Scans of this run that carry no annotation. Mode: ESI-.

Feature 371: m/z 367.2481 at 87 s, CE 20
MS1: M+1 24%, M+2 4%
179.1263:100

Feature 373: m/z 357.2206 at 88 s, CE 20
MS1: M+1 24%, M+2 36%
178.8316:100 315.2295:95

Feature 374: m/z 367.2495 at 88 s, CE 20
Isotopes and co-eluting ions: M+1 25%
257.8286:100 200.0225:31

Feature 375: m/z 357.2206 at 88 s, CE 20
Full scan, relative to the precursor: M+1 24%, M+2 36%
114.9440:100 102.7756:86 132.8671:51 163.8929:51

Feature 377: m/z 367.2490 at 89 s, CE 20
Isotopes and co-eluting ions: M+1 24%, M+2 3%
115.0699:100 102.4882:55 161.1013:40 116.5161:33

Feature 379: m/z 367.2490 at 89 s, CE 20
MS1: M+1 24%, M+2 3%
105.0329:100

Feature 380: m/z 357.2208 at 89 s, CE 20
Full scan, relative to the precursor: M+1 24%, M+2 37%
312.0288:100

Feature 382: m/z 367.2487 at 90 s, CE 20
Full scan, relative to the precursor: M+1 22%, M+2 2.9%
137.0049:100

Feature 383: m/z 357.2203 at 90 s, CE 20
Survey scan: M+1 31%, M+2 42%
180.0134:100

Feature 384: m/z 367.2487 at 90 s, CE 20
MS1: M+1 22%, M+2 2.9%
255.8817:100 297.9036:37 367.2434:37 228.0059:35

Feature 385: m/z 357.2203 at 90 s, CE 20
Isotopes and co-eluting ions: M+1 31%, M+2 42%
178.8382:100 201.0117:66 148.0384:50

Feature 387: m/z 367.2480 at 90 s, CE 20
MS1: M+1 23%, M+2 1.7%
188.8568:100

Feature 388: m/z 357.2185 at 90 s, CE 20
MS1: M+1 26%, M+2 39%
315.0024:100

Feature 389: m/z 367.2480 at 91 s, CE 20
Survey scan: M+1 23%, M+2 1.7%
219.8565:100 102.4227:49 148.3877:49

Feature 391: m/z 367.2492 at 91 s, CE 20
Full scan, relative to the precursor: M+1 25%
350.7786:100 210.3569:44 210.9496:32

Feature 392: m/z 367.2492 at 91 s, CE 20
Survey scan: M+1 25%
331.7961:100

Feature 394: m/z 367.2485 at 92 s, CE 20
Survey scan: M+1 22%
197.0340:100

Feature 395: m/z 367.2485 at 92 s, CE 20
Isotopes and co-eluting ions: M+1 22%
121.0332:100 159.9316:93 159.9608:60

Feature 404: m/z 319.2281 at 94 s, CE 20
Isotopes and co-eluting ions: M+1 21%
319.2251:100 257.2186:62 257.2345:28 259.2305:24 258.2458:22 286.7997:19 193.8698:15 241.1940:13 172.1114:12 275.2545:12

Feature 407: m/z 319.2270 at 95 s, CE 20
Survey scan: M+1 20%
319.2287:100 257.2245:13 148.9024:11 276.2234:8 241.2020:8 195.1769:7 275.2359:7 243.8380:6

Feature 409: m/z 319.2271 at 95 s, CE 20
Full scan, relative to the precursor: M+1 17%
259.2003:100 241.2012:89 257.2242:29 143.1096:18

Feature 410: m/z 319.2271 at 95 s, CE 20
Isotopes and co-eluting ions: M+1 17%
138.0985:100 319.2230:83 257.2323:77 253.2550:73 205.1175:45 185.1362:35 261.0611:35 137.0961:26 106.9725:23 181.1203:23

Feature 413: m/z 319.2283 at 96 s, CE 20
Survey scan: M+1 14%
258.2346:100 319.2265:70 257.2245:45 161.1326:38 247.8155:38 260.2136:38 242.1586:34

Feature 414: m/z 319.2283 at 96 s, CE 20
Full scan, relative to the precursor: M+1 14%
186.8577:100 241.1968:93 171.0991:80 226.1595:77 181.1319:73 178.8543:70

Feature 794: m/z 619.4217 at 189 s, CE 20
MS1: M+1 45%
164.6706:100

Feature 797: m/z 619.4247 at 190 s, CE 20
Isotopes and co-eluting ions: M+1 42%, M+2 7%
610.4052:100 619.4304:80 165.8600:77 387.1884:66 324.0706:45 185.1746:41 474.1087:36

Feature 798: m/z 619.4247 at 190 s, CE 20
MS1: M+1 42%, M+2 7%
381.0746:100

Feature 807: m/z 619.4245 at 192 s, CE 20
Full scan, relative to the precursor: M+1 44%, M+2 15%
119.0358:100

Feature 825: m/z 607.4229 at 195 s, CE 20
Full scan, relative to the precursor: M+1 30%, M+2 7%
103.0915:100 300.0357:49 282.9421:46

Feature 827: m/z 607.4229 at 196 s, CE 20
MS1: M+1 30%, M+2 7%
160.3596:100 525.6323:100

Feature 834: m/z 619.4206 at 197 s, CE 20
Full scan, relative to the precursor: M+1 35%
501.0896:100

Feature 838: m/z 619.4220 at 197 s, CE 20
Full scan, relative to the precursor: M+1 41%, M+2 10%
561.7239:100

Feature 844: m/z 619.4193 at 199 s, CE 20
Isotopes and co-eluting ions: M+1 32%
325.2651:100

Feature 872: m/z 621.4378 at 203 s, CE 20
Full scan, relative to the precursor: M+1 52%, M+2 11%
314.2589:100

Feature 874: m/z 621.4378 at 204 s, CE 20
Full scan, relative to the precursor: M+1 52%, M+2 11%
564.2914:100

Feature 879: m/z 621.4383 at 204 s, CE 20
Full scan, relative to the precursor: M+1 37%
388.8786:100

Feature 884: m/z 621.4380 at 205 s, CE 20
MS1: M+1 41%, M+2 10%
621.3205:100

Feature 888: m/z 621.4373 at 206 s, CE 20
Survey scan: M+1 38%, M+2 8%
334.2199:100

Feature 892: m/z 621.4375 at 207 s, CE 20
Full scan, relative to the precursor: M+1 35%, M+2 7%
153.0473:100

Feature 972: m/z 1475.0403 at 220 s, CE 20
743.4896:100 744.4904:36 1475.0332:11 745.4940:3 255.2359:2 741.4705:2 742.4807:2 277.2247:2

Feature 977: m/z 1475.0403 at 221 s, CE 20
743.4868:100 744.4920:25 1475.0323:10 741.4786:4 507.2715:4 255.2294:3 745.4946:3 742.9005:2 743.6505:2 744.5988:1

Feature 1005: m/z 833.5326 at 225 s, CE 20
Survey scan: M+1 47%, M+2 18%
833.5291:100 277.2165:22 279.2319:22 255.2324:16 241.0106:16 391.2284:10 553.2792:10 278.2220:5 152.9944:4 280.2403:3

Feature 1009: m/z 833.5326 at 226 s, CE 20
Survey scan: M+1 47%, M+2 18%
833.5247:100 277.2191:69 279.2347:40 255.2338:22 278.2214:22 241.0140:21 391.2237:12 553.2906:10 256.2370:9 280.2437:6

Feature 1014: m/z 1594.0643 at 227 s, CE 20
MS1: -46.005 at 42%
819.5342:100 277.2144:56 773.5294:22 820.5386:21 513.3109:20 513.3357:10 278.2298:8 774.5189:5 1065.5931:3 1363.6490:3

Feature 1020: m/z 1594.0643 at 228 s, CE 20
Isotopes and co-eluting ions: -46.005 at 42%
819.5233:100 277.2223:51 820.5108:28 493.9596:17 513.3140:11 774.5406:8 819.6063:6 309.8727:5 514.3101:4 773.5468:4

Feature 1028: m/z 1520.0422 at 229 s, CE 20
745.5109:100 746.5085:31 746.6732:2 746.5930:2 255.2343:2 743.5181:1 743.4800:1

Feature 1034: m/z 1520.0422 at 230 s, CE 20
745.5045:100 746.5120:26 746.0253:5 747.5262:2 256.2727:2

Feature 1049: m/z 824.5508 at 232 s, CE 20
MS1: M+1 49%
277.2229:100 279.2289:95 764.5137:46 280.2422:21 765.5412:19 504.3226:13 770.3568:11 822.5342:11 766.5377:11 502.2697:6

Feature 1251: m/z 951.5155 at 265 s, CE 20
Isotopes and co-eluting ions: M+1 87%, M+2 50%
951.5161:100 555.1871:61 556.1915:22 540.1617:19 554.1791:18 626.2069:13 541.1652:12 905.5126:12 907.5367:8 627.2137:8

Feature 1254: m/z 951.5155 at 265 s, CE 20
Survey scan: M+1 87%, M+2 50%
951.5116:100 555.1860:40 540.1678:17 554.1841:16 556.1917:14 626.2061:10 541.1709:9 627.2127:8 905.5040:8 906.5148:8

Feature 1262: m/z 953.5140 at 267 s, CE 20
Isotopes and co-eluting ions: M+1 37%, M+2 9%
953.5184:100 951.5153:52 555.1906:40 556.1917:36 557.1924:21 541.1698:20 540.1658:19 554.1843:18 906.5172:12 627.2093:11

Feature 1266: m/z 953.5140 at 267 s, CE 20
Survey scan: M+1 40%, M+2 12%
953.5127:100 951.5106:55 555.1872:44 556.1915:41 541.1686:22 557.1905:21 540.1654:20 554.1828:17 542.1671:13 906.5174:13

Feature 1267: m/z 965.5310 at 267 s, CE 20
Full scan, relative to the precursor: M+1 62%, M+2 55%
965.5276:100 555.1831:48 540.1674:17 905.4926:17 556.1873:14 541.1755:13 626.2013:9 557.1873:8 627.2158:7 554.1964:6

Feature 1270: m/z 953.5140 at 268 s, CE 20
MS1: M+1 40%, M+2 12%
953.5153:100 951.5134:54 555.1868:50 556.1895:46 557.1901:25 540.1652:22 541.1707:21 554.1781:17 906.5099:14 628.2064:13

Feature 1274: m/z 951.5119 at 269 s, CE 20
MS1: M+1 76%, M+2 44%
951.5129:100 555.1891:43 540.1673:21 556.1928:20 554.1823:14 905.5103:10 627.2115:9 626.2055:9 541.1691:9 906.5118:8

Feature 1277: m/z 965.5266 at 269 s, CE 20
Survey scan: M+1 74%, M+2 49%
965.5287:100 555.1870:55 540.1688:15 554.1777:15 556.2015:15 541.1599:11 626.2058:10 905.5015:10 627.2134:5 557.1954:5

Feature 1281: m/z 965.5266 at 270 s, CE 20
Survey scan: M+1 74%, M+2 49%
965.5258:100 556.1862:23 555.1968:23 554.1777:13 541.1580:11 626.2098:11 556.2106:11 540.1623:9 905.5168:8 906.5032:7

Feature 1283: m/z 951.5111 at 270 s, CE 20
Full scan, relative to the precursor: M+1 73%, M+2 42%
951.5118:100 555.1881:44 556.1903:20 540.1649:18 554.1795:16 627.2089:11 626.2029:10 905.5049:9 541.1689:9 557.1884:7

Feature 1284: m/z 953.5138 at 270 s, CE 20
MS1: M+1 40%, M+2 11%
953.5140:100 951.5107:53 555.1845:42 556.1881:41 557.1865:23 541.1640:19 554.1800:18 540.1628:17 627.2068:14 906.5082:13

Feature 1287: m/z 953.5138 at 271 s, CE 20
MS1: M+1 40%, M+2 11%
953.5133:100 951.5124:52 555.1871:43 556.1911:39 540.1693:20 557.1913:19 541.1685:19 554.1806:14 906.5089:13 542.1681:11

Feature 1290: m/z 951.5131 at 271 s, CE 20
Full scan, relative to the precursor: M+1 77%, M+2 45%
951.5132:100 555.1891:42 556.1893:20 540.1666:19 554.1808:15 905.5076:9 626.2038:9 627.2081:8 557.1893:8 541.1652:8

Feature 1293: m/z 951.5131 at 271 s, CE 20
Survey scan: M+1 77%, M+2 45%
951.5139:100 555.1896:41 556.1912:19 540.1668:16 554.1868:15 905.5075:10 627.2084:10 626.2017:9 541.1710:8 906.5109:7

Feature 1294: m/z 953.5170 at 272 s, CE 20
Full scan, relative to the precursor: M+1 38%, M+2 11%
953.5187:100 951.5119:57 555.1902:44 556.1914:40 557.1948:20 540.1656:17 541.1709:16 554.1812:13 906.5161:12 628.2128:12

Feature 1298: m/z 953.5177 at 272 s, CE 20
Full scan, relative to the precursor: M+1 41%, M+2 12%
953.5134:100 951.5164:58 556.1919:44 555.1873:39 541.1602:19 557.1932:18 906.5070:17 554.1782:14 540.1655:12 628.2097:11

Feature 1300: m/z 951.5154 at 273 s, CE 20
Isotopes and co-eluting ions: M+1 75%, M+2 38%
951.5130:100 555.1886:32 556.1923:17 627.2137:14 540.1662:12 554.1870:9 905.5230:9 907.5324:6 626.2026:6 906.5114:5

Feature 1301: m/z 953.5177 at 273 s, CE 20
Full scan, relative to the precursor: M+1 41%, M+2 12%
953.5182:100 555.1848:46 951.5155:46 556.1930:45 557.1891:20 541.1718:17 628.2179:14 906.5012:14 554.1786:14 627.2023:12

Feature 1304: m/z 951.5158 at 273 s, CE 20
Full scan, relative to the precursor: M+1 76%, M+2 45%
951.5145:100 555.1942:34 540.1672:19 556.1966:15 626.2218:12 627.2208:11 554.1845:8 541.1710:7 906.5139:7 557.1876:4

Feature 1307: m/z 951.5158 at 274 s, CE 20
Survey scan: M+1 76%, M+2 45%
951.5122:100 555.1822:50 554.1811:16 556.1931:12 540.1627:12 541.1768:12 628.2122:11 626.1921:10 627.2027:9 907.5127:9

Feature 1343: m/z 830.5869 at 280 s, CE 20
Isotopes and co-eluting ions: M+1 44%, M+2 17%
279.2329:100 770.5694:92 283.2547:65 771.5770:59 281.2532:53 279.2563:22 281.2359:16 282.2516:12 280.2374:11 830.5946:9

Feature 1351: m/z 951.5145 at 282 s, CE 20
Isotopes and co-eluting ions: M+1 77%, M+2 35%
951.5120:100 555.1884:53 540.1620:28 556.1902:26 554.1745:19 541.1721:15 905.5027:14 627.2173:10 906.5231:9 626.2026:9

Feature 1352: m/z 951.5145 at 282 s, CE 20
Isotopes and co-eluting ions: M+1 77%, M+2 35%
951.5126:100 555.1807:34 540.1680:25 554.1776:15 556.1831:13 628.2236:5 905.5091:5 541.1647:5 626.2064:5 557.1868:5

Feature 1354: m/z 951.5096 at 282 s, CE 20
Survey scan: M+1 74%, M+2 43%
951.5120:100 555.1844:58 540.1702:19 556.1905:19 541.1658:12 626.1968:11 554.1807:10 905.5139:9 627.2121:9 906.5060:9

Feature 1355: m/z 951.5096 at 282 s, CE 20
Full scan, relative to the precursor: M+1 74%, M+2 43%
951.5123:100 555.1861:33 540.1664:15 556.1984:14 905.5072:12 626.2059:12 554.1790:10 541.1761:10 627.2053:7 907.5084:5

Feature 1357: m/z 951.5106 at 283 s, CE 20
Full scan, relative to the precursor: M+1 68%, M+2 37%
951.5103:100 555.1855:55 540.1626:26 556.1875:26 554.1776:18 626.1962:13 906.5099:11 557.1866:10 541.1669:9 905.5073:9

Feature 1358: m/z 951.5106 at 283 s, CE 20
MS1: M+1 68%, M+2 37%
951.5125:100 555.1885:48 556.1874:21 540.1640:20 554.1771:12 541.1703:11 905.5096:8 627.2020:8 906.4943:7 557.1845:6

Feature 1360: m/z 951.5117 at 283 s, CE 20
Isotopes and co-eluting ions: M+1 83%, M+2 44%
951.5082:100 555.1882:44 540.1635:24 556.1926:17 554.1760:14 626.1994:11 906.5049:11 541.1686:10 905.5034:9 627.2052:9

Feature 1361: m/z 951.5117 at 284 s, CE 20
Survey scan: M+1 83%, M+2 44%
951.5121:100 555.1885:49 556.1866:23 540.1633:17 905.5042:14 554.1859:13 541.1649:11 627.2104:9 626.2016:8 557.1877:7

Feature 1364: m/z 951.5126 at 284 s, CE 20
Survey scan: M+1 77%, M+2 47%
951.5148:100 555.1884:37 556.1888:24 540.1663:17 554.1822:15 905.5029:12 627.2061:11 557.2001:10 541.1655:10 907.5115:8

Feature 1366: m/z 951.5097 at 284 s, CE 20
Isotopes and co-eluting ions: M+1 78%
951.5092:100 555.1884:43 540.1685:27 556.1913:20 554.1776:16 905.5070:11 626.2048:9 541.1650:8 628.2187:8 557.1923:6

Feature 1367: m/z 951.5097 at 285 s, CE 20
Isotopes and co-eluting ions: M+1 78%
951.5092:100 555.1874:46 540.1661:20 556.1835:18 554.1837:13 627.1962:10 905.5187:8 541.1691:7 906.5041:6 907.5052:6

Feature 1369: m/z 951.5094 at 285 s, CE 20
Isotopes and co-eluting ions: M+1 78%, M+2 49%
951.5119:100 555.1868:41 556.1817:29 540.1672:27 554.1866:13 627.1966:10 626.1962:8 905.5120:6 542.1708:6 541.1693:6

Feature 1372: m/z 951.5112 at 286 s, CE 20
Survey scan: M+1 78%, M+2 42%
951.5140:100 555.1874:45 540.1683:29 556.1865:22 554.1899:18 541.1702:11 905.5110:10 557.1888:9 626.2043:8 627.2000:8

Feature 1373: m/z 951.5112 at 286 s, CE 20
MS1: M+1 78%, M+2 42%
951.5148:100 555.1867:47 556.1871:15 540.1647:14 554.1824:13 557.2015:11 626.2040:9 541.1677:9 627.2158:9 905.5018:8

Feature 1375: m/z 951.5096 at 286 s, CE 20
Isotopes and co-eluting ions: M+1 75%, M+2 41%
951.5042:100 555.1877:45 540.1643:25 556.1902:19 554.1845:17 626.2056:12 627.2118:10 906.5037:10 907.5082:8 905.5102:8

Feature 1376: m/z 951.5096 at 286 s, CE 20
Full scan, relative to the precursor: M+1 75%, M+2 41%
951.5118:100 555.1907:42 556.1795:23 540.1633:18 554.1805:14 626.1968:10 627.2129:9 557.1962:9 905.5240:8 541.1681:8

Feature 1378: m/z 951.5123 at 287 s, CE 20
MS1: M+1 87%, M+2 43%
951.5120:100 555.1884:45 556.1940:22 540.1575:21 554.1766:15 541.1639:14 905.4932:11 626.1897:7 628.2039:6 551.1898:6

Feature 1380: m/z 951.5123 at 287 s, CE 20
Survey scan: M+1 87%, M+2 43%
951.5098:100 555.1880:68 556.1898:33 540.1661:19 554.1761:18 541.1697:15 906.5034:10 628.2101:10 626.1914:9 627.2198:9

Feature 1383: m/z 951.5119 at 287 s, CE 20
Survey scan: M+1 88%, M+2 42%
951.5127:100 555.1910:38 556.1899:20 540.1647:16 554.1852:14 626.2042:12 905.4800:11 541.1735:9 627.2162:8 557.1828:8

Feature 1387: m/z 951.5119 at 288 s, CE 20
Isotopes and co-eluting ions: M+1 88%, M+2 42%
951.5087:100 555.1861:39 556.1830:29 540.1613:26 554.1824:19 626.2011:14 541.1606:12 553.1755:8 557.2014:7 905.5193:6

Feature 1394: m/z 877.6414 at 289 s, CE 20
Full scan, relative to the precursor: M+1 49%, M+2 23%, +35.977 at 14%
877.6498:100 125.8672:13 841.6780:10 814.6462:9 840.6523:9 360.1501:4

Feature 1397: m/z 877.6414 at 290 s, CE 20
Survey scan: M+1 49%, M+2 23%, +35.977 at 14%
815.6105:100 815.6787:53

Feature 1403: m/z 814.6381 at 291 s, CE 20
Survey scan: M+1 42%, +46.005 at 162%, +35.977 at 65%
410.3647:100 814.6434:82 652.5843:24 411.3683:20 101.0236:19 179.0596:15 309.3188:13 119.0328:9 355.3108:8 634.5509:7

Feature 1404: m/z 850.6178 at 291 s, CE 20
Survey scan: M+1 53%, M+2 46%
814.6439:100 815.6445:51 850.6181:51 411.3655:22 410.3777:20 410.3482:18 179.0569:16 101.0269:12 412.3643:11 816.6612:11

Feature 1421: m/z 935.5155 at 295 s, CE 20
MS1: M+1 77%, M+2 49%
935.5104:100 541.2099:28 542.2078:16 543.2131:10 889.5117:10 526.1884:9 613.2446:8 540.2045:5 890.5099:5 484.1942:4

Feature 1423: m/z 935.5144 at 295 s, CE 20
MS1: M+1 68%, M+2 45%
935.5233:100 541.2186:42 526.1863:13 542.2122:11 543.2171:10 526.2844:9 890.5098:8 889.5219:7 527.2113:6 613.2489:6

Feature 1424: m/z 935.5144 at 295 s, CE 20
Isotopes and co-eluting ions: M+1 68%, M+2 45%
935.5181:100 541.2121:30 526.1914:11 540.1964:9 542.2051:8 537.2158:7 563.5622:4 483.2202:4 613.2397:4 612.2408:3

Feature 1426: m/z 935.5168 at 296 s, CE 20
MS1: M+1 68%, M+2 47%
935.5125:100 615.2047:25 541.2053:22 542.2041:14 540.2015:13 526.1646:10 543.2132:10 612.2274:9 542.2404:7 613.2192:7

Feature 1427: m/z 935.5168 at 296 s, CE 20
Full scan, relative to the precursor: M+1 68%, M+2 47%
935.5148:100 541.2104:24 542.2164:21 889.5131:14 526.1703:14 635.7493:10 527.1916:8 528.1843:7 612.2090:4 890.5249:4

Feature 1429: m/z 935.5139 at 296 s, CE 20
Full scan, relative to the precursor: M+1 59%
935.5150:100 541.2089:31 540.1990:11 542.2111:10 889.5101:9 527.1953:6 543.2189:6 891.5311:5 614.2196:5 526.1754:5

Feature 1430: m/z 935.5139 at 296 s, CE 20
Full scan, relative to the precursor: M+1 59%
935.5140:100 541.2039:28 542.1969:17 890.5153:9 526.1807:9 612.2354:8 889.5340:6 612.1703:5 528.1812:5 613.2328:3

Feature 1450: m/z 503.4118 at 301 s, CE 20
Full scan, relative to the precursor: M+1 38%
503.4070:100 459.4246:49 460.4212:26 419.3901:11 417.4047:8 485.3969:4 461.4287:4 125.0213:3 419.4229:2 108.1365:2

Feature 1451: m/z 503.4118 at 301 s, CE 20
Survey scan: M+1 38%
503.4139:100 459.4172:41 460.4203:15 419.3907:11 394.3981:4 419.4278:3 418.4178:3 122.0372:3 125.0248:3 461.4282:2

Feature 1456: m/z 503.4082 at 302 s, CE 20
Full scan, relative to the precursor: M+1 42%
503.4109:100 459.4153:49 460.4214:20 417.4101:6 419.3848:6 461.4261:4 122.0356:4 418.4142:4 435.3953:3 420.3945:3

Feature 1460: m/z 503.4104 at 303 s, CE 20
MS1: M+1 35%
503.4111:100 459.4209:42 460.4246:11 419.3839:7 417.4123:6 418.4134:5 125.0282:3 420.3971:3 461.4263:3 151.0061:2

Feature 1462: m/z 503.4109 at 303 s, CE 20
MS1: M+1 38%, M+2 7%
503.4104:100 459.4202:43 460.4247:20 419.3947:11 125.0260:5 417.4074:4 420.3917:4 461.4261:2 418.4082:2 122.0346:2

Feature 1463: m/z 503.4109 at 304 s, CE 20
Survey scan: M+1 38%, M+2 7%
503.4111:100 459.4206:46 460.4246:16 419.3860:8 125.0253:4 417.4070:3 461.4293:2 420.3883:2 122.0300:2 441.4044:2

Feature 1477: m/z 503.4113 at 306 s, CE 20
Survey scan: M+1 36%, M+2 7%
503.4090:100 459.4198:47 460.4306:21 419.3979:11 417.4024:5 461.4384:5 441.3955:4 420.3940:3 418.4103:3 486.4010:3

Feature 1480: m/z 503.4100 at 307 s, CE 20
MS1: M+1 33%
503.4122:100 459.4231:50 460.4195:21 419.3925:8 461.4266:7 417.4069:6 419.4674:4 125.0230:3 420.3874:2 123.0485:2

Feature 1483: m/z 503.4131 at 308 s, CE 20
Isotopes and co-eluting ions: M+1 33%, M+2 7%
503.4105:100 459.4292:48 460.4251:23 419.3982:15 461.4289:8 125.0204:7 417.4081:6 460.6889:5 219.1297:3 433.1211:2

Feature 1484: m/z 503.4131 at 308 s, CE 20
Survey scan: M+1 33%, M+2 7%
503.4123:100 459.4234:26 459.3926:13 460.4172:11 419.3950:7 377.3926:3 417.4068:3 459.6616:2 151.0031:2 393.4069:2

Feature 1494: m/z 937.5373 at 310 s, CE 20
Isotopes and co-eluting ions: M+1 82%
937.5392:100 541.2131:32 526.1868:14 542.2130:12 891.5353:10 892.5390:6 612.2308:6 540.2092:6 543.2086:6 527.1895:5

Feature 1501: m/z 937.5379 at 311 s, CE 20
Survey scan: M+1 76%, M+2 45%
937.5383:100 541.2114:31 542.2148:15 526.1890:13 891.5374:9 540.2024:7 892.5317:6 527.1917:6 613.2336:6 543.2115:6

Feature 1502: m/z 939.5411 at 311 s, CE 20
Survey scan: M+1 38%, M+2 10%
939.5381:100 937.5383:45 542.2106:31 541.2097:25 543.2095:14 526.1884:13 527.1912:13 892.5331:11 540.2018:9 893.5303:5

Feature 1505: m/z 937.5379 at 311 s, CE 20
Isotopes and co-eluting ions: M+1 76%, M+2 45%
937.5397:100 541.2133:30 526.1880:14 542.2151:12 891.5321:7 527.1945:7 613.2289:6 540.2051:6 892.5370:5 612.2250:5

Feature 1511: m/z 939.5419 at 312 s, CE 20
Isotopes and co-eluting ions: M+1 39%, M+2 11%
939.5425:100 937.5400:47 542.2172:30 541.2106:28 543.2142:16 526.1879:13 527.1926:12 892.5373:10 893.5410:8 540.2046:8

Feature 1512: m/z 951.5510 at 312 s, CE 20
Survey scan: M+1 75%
951.5511:100 541.2091:27 542.2192:25 540.2078:15 526.1955:13 613.2333:10 891.5590:6 526.1708:5 543.2259:5 892.5520:4

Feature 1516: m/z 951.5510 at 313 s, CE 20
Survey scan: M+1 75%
951.5556:100 541.2025:28 542.2092:13 526.1926:10 540.2031:8 892.5571:8 612.2286:7 891.5355:6 527.1990:6 543.2125:5

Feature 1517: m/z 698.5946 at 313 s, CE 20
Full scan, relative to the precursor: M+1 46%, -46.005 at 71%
126.9072:100

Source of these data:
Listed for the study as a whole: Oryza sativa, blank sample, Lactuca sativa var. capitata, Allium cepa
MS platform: Waters Xevo G2 Q-Tof
Sample: growth med: soil (promix and vermiculite); tissue: leaf, stem; organism: Stevia rebaudiana
Study: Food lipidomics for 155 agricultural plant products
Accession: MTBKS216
